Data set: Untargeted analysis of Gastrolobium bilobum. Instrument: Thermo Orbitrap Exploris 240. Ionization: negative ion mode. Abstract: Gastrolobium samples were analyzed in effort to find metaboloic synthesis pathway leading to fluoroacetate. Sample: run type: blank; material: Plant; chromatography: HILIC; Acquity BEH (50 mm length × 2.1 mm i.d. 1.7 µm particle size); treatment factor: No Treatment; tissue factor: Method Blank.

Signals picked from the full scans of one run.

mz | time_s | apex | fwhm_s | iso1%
340.8359 | 148 | 1.0e5 | 3 | -
183.0025 | 148 | 5.8e4 | 3 | -
456.8613 | 148 | 5.6e4 | 4 | -
466.8163 | 148 | 4.5e4 | 2 | -
188.9330 | 148 | 1.9e5 | 20 | -
353.8490 | 148 | 1.0e5 | 2 | -
110.9338 | 148 | 5.1e4 | 2 | -
164.8361 | 148 | 3.3e4 | 1 | -
256.9206 | 148 | 3.0e4 | 1 | -
163.9288 | 148 | 1.5e5 | 2 | -
440.8840 | 148 | 1.0e5 | 1 | -
146.0346 | 148 | 5.1e4 | 2 | -
326.8300 | 149 | 3.0e5 | 2 | -
450.8389 | 149 | 1.4e5 | 1 | 41
372.8961 | 149 | 1.3e5 | 2 | 37
307.8560 | 149 | 6.8e4 | 2 | -
168.9894 | 149 | 4.5e4 | 1 | -
294.9534 | 149 | 8.1e4 | 1 | -
288.9365 | 149 | 8.0e4 | 1 | -
188.8877 | 149 | 7.8e4 | 4 | -
355.8919 | 149 | 4.0e4 | 1 | -
191.9284 | 149 | 3.0e4 | 1 | -
434.8664 | 149 | 3.0e4 | 2 | -
418.8893 | 149 | 2.0e5 | 1 | 34
285.9086 | 149 | 1.8e5 | 2 | -
175.9688 | 149 | 1.0e5 | 1 | -
303.9123 | 149 | 1.0e5 | 1 | -
335.8910 | 149 | 9.9e4 | 1 | -
207.9312 | 149 | 6.9e4 | 4 | -
156.8948 | 149 | 6.2e4 | 6 | -
246.9596 | 149 | 6.0e4 | 1 | -
145.9308 | 149 | 5.6e4 | 1 | -
168.8755 | 149 | 4.4e4 | 2 | -
236.8303 | 149 | 4.1e4 | 2 | -
320.9023 | 149 | 2.7e4 | 1 | -
225.8973 | 149 | 2.0e5 | 1 | -
302.9135 | 149 | 1.2e5 | 2 | -
239.9030 | 149 | 1.0e5 | 2 | -
486.8769 | 149 | 5.8e4 | 1 | -
257.9134 | 149 | 5.8e4 | 2 | -
227.8944 | 149 | 5.7e4 | 1 | -
277.8767 | 149 | 5.2e4 | 2 | -
189.8891 | 149 | 5.0e4 | 14 | -
114.9894 | 149 | 4.1e4 | 1 | -
387.9401 | 149 | 4.0e4 | 1 | -
354.8914 | 149 | 1.6e5 | 1 | -
130.9836 | 149 | 1.5e5 | 2 | -
66.0098 | 149 | 1.1e5 | 1 | -
291.9468 | 149 | 9.7e4 | 1 | -
340.9462 | 149 | 8.8e4 | 1 | -
386.9395 | 149 | 8.4e4 | 1 | -
100.9050 | 149 | 8.2e4 | 1 | -
160.8927 | 149 | 6.0e4 | 3 | -
366.9846 | 149 | 3.9e4 | 1 | -
532.8705 | 149 | 3.9e4 | 1 | -
160.0379 | 149 | 3.7e4 | 1 | -
374.8958 | 149 | 3.1e4 | 1 | -
337.8609 | 149 | 9.6e4 | 2 | -
328.8273 | 149 | 9.4e4 | 2 | -
192.8904 | 149 | 6.3e4 | 4 | -
316.8011 | 149 | 6.2e4 | 2 | -
205.9233 | 149 | 5.8e4 | 5 | -
159.8938 | 149 | 5.7e4 | 5 | -
79.0176 | 149 | 4.3e4 | 3 | -
203.0754 | 149 | 3.4e4 | 2 | -
102.9488 | 149 | 1.7e5 | 7 | -
334.8635 | 149 | 1.4e5 | 3 | -
207.0510 | 149 | 4.3e4 | 5 | -
229.8742 | 150 | 5.9e4 | 17 | -
155.8971 | 150 | 5.8e4 | 6 | -
187.8888 | 150 | 8.0e4 | 9 | -
184.8897 | 150 | 6.0e4 | 7 | -
236.9292 | 150 | 3.7e4 | 2 | -
189.8581 | 150 | 1.9e5 | 3 | -
160.8420 | 150 | 1.2e5 | 3 | -
218.9653 | 150 | 1.2e5 | 2 | -
232.9225 | 150 | 6.0e4 | 1 | -
220.9625 | 150 | 5.2e4 | 2 | -
424.8449 | 150 | 3.0e4 | 1 | -
162.8391 | 150 | 1.4e5 | 2 | -
310.8653 | 150 | 1.2e5 | 2 | -
216.9096 | 150 | 9.3e4 | 1 | -
210.9404 | 150 | 6.7e4 | 1 | -
311.1685 | 150 | 4.0e4 | 1 | -
237.8712 | 150 | 3.0e4 | 2 | -
187.8610 | 150 | 2.3e5 | 4 | -
196.8848 | 150 | 1.7e5 | 1 | -
159.8868 | 150 | 1.5e5 | 12 | -
161.8846 | 150 | 1.0e5 | 6 | -
378.8527 | 150 | 5.8e4 | 1 | -
240.8709 | 150 | 4.1e4 | 4 | -
191.8552 | 150 | 3.9e4 | 1 | -
233.9305 | 150 | 3.3e4 | 2 | -
410.8027 | 150 | 5.2e4 | 1 | -
332.8597 | 150 | 4.0e4 | 1 | -
264.8724 | 150 | 9.0e4 | 2 | -
216.8770 | 150 | 4.4e4 | 2 | -
234.8720 | 150 | 3.8e4 | 1 | -
224.9088 | 151 | 2.3e5 | 4 | -
100.9048 | 151 | 7.5e4 | 1 | -
342.8150 | 151 | 8.1e4 | 2 | -
195.8946 | 151 | 5.2e4 | 9 | -
190.9229 | 151 | 4.9e4 | 2 | -
322.9002 | 151 | 3.8e4 | 1 | -
353.8490 | 151 | 1.4e5 | 4 | -
214.8799 | 151 | 1.3e5 | 2 | -
302.9137 | 151 | 6.7e4 | 1 | -
182.9743 | 151 | 5.9e4 | 1 | -
376.8123 | 151 | 6.6e4 | 5 | -
275.9060 | 151 | 5.8e4 | 6 | -
212.8817 | 151 | 5.5e4 | 2 | -
148.9188 | 151 | 4.0e4 | 3 | -
164.8955 | 151 | 4.0e4 | 4 | -
203.0741 | 151 | 3.7e4 | 1 | -
163.0248 | 151 | 3.2e4 | 1 | -
163.8821 | 151 | 2.8e4 | 2 | -
199.8868 | 151 | 2.4e5 | 6 | -
321.8991 | 151 | 1.7e5 | 3 | -
334.8636 | 151 | 1.4e5 | 5 | -
100.9051 | 151 | 1.1e5 | 2 | -
338.8594 | 151 | 1.1e5 | 4 | -
226.8013 | 151 | 4.9e4 | 1 | -
164.8361 | 151 | 4.3e4 | 2 | -
203.0877 | 151 | 4.1e4 | 1 | -
153.9000 | 151 | 1.2e5 | 8 | -
191.9321 | 151 | 9.2e4 | 4 | -
482.7892 | 151 | 7.1e4 | 3 | -
102.9021 | 151 | 6.5e4 | 1 | -
186.8880 | 151 | 4.9e4 | 5 | -
135.0425 | 151 | 4.6e4 | 2 | -
132.8711 | 151 | 4.0e4 | 3 | -
163.9288 | 152 | 1.6e5 | 6 | -
394.8905 | 152 | 7.3e4 | 3 | -
343.8195 | 152 | 3.7e4 | 2 | -
196.8941 | 152 | 3.4e4 | 2 | -
163.9857 | 152 | 3.3e4 | 1 | -
324.8347 | 152 | 7.3e4 | 4 | -
229.9372 | 152 | 3.5e4 | 2 | -
294.8800 | 152 | 1.6e5 | 4 | -
328.8270 | 152 | 1.3e5 | 7 | -
138.9069 | 152 | 1.1e5 | 14 | -
356.9239 | 152 | 4.6e4 | 1 | -
518.8289 | 152 | 4.1e4 | 1 | -
175.9595 | 152 | 3.9e4 | 1 | -
366.9843 | 152 | 3.5e4 | 2 | -
210.8976 | 152 | 3.0e4 | 2 | -
404.8461 | 152 | 9.7e4 | 4 | -
203.0741 | 152 | 3.5e4 | 3 | -
68.9960 | 153 | 1.1e5 | 1 | -
307.8560 | 153 | 7.1e4 | 5 | -
180.8945 | 153 | 4.1e4 | 1 | -
280.8870 | 153 | 4.0e4 | 6 | -
326.9034 | 153 | 1.4e5 | 5 | -
248.8871 | 153 | 7.6e4 | 4 | -
212.8817 | 153 | 6.2e4 | 3 | -
163.0248 | 153 | 5.1e4 | 3 | -
247.9599 | 153 | 4.1e4 | 2 | -
340.8357 | 153 | 9.0e4 | 4 | -
132.8711 | 153 | 4.5e4 | 2 | -
384.8460 | 153 | 4.4e4 | 2 | -
146.0346 | 153 | 6.0e4 | 3 | -
199.0068 | 153 | 3.8e4 | 2 | -
164.8955 | 153 | 3.7e4 | 1 | -
297.9849 | 153 | 3.5e4 | 3 | -
68.9957 | 153 | 1.1e5 | 1 | -
476.7763 | 153 | 5.7e4 | 2 | -
92.9201 | 153 | 3.9e4 | 1 | -
102.9488 | 153 | 1.6e5 | 12 | -
472.8334 | 153 | 8.1e4 | 3 | -
234.7614 | 154 | 8.2e4 | 4 | -
168.9895 | 154 | 5.1e4 | 3 | -
157.8718 | 154 | 4.8e4 | 7 | -
226.8013 | 154 | 4.4e4 | 3 | -
227.8944 | 154 | 3.9e4 | 1 | -
189.9313 | 154 | 3.8e4 | 1 | -
335.8628 | 154 | 3.4e4 | 1 | -
190.9227 | 154 | 4.6e4 | 2 | -
326.8420 | 154 | 3.2e4 | 1 | -
162.8934 | 154 | 8.6e4 | 2 | -
298.8350 | 154 | 5.3e4 | 4 | -
192.8904 | 154 | 4.1e4 | 1 | -
128.8781 | 154 | 1.0e5 | 14 | -
220.9623 | 154 | 3.5e4 | 2 | -
68.9959 | 154 | 9.8e4 | 1 | -
144.9433 | 154 | 9.3e4 | 6 | -
161.0455 | 154 | 4.2e4 | 2 | -
229.0090 | 154 | 7.8e4 | 5 | -
132.8646 | 155 | 4.8e4 | 2 | -
156.8948 | 155 | 3.6e4 | 1 | -
356.9238 | 155 | 5.2e4 | 5 | -
418.8941 | 155 | 4.4e4 | 1 | -
79.0176 | 155 | 3.8e4 | 1 | -
240.8708 | 155 | 3.5e4 | 3 | -
132.8711 | 155 | 3.5e4 | 1 | -
288.9365 | 155 | 1.7e5 | 6 | -
126.8810 | 155 | 1.6e5 | 18 | -
318.7981 | 155 | 5.5e4 | 5 | -
82.9719 | 155 | 4.6e4 | 8 | -
194.9243 | 155 | 3.6e4 | 3 | -
142.8966 | 155 | 1.2e5 | 9 | -
